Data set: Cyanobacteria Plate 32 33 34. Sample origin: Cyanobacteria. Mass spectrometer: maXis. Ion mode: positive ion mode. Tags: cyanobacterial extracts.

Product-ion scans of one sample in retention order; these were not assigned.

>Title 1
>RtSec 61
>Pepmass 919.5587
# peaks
919.5618   100
518.2328   20
563.2662   16
536.2418   13
622.2814   13
535.2394   12
578.2907   11
591.2634   9
651.2826   9
564.2706   9

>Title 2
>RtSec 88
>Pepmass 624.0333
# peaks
622.0289   100
540.0120   18
477.9832   12
455.9908   11
558.0244   9
331.9541   9
290.9283   7
351.9574   6
475.9955   6
413.9839   5

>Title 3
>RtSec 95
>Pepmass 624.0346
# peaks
622.0290   100
558.0133   15
475.9904   12
413.9710   10
540.0063   10
624.0344   10
393.9704   9
415.9761   9
477.9878   7
247.9324   7

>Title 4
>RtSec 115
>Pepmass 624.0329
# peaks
622.0302   100
540.0084   13
558.0142   8
331.9542   7
415.9677   7
455.9880   6
289.9457   6
477.9892   6
351.9660   5
395.9679   5

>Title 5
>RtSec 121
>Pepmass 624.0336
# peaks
622.0298   100
540.0018   17
558.0162   14
415.9759   14
475.9925   9
455.9808   8
477.9948   8
167.9993   6
274.9326   5
624.0417   5

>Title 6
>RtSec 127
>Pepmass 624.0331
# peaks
622.0289   100
540.0024   20
475.9926   12
411.9796   10
393.9711   9
455.9880   9
477.9881   8
624.0360   7
413.9762   6
269.9395   6

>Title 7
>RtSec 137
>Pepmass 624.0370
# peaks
622.0281   100
393.9683   11
540.0053   11
477.9935   9
331.9527   8
558.0096   7
413.9745   4
186.9610   4
415.9736   4
455.9858   4

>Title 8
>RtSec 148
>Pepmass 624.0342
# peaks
622.0304   100
455.9867   13
540.0052   10
393.9711   10
475.9939   10
331.9534   8
558.0236   7
290.9275   6
413.9808   6
457.9813   6

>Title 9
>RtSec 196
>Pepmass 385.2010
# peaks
385.2003   100
203.1046   13
204.1083   12
136.9750   9
95.0517   8
184.1256   7
383.2251   7
154.9845   6
351.1500   5

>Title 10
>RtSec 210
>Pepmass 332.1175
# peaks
121.0648   100
332.1180   35
138.0911   18
149.0588   11
330.0961   8
103.0540   6
296.1445   5
172.0986   4
122.0677   4
202.1050   4

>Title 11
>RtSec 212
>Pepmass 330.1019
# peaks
121.0651   100
330.1033   42
138.0899   29
122.0673   16
103.0530   13
149.0580   8
93.0681   6
296.1387   5
129.0673   4
105.0709   4

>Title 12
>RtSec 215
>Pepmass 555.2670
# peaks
555.2686   100
164.1061   37
439.2206   14
165.1129   9
319.1552   9
553.2712   8
440.2209   7
97.0664   6
337.1101   6
121.0677   5

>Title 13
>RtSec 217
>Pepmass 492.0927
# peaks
492.0925   100
456.1172   50
458.1141   34
441.0905   14
443.0917   13
261.0806   12
426.0760   12
457.1210   12
370.0570   8
424.0835   7

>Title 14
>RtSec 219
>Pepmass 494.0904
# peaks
494.0899   100
456.1154   76
492.0916   54
458.1133   52
457.1202   25
459.1154   13
460.1097   11
441.0915   11
261.0823   10
443.0885   9

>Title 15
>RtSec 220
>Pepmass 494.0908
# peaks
494.0895   100
492.0925   82
456.1171   74
458.1108   55
261.0826   28
457.1172   25
428.0677   17
443.0881   14
426.0703   13
460.1080   13

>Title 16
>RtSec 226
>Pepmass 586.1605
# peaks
121.0641   100
586.1578   64
204.1000   45
186.0917   34
323.0461   20
264.1199   10
246.1132   9
157.0383   9
129.0449   9
158.0731   8

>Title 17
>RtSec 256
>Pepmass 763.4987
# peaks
763.4987   100
699.5015   40
700.5048   17
644.4424   9
685.4886   8
643.4409   6
527.3936   5
700.5870   4
686.4904   4
701.5060   4

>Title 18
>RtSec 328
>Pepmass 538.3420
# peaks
538.3432   100
408.1980   15
222.1142   11

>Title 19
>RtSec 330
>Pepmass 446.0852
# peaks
315.1773   100
427.3060   37
446.0851   28
428.3082   26
444.0793   25
177.1152   24
165.0898   22
277.2135   20
316.1823   17
105.0675   12

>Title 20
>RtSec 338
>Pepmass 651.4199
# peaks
335.2206   100
336.2224   85
337.1028   80
206.1278   55
339.1903   39
135.0776   29
207.1309   25
338.1075   20
317.2089   12
337.2250   11

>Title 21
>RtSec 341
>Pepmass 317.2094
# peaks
317.2084   100
149.0605   11

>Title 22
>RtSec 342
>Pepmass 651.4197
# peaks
335.2193   100
336.2225   97
247.1298   73
317.2075   46
339.1873   41
337.1060   37
248.1338   37
318.2107   36
337.2249   24
207.0975   22

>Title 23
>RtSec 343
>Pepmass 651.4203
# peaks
335.2196   100
336.2225   85
207.0999   58
339.1908   41
317.2082   34
337.1055   28
318.2109   21
208.1026   20
337.2263   18
247.1286   15

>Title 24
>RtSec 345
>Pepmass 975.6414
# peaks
351.1841   100
369.1942   63
247.0846   51
229.0747   47
663.4127   46
505.2832   42
333.1712   37
259.0840   35
352.1878   34
241.0751   26

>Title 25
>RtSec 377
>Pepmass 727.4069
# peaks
727.4063   100
337.1016   9
115.0773   8
497.2703   7
611.3344   6
383.2003   6
725.4526   5
275.1226   5

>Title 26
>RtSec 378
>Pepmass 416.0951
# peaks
416.0943   100
380.1191   52
382.1166   39
337.2349   23
381.1201   17
235.0389   17
249.0554   12
248.0468   12
234.0733   7
250.0576   7

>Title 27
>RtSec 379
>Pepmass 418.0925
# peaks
418.0923   100
416.0934   82
380.1174   56
382.1164   52
381.1202   19
194.0342   19
249.0551   18
337.2361   17
248.0470   14
383.1183   14

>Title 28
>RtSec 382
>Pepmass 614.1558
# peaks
186.0908   100
121.0649   78
214.0843   61
232.0969   59
204.1011   40
246.1134   38
614.1553   37
171.0792   36
274.1079   30
292.1180   25

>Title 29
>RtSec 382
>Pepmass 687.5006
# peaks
687.5031   100
269.0963   5
319.2208   4

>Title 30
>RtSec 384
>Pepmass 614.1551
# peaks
186.0910   100
121.0648   72
214.0855   67
614.1528   56
204.1023   37
292.1182   35
274.1060   34
232.0961   32
246.1115   24
171.0790   16
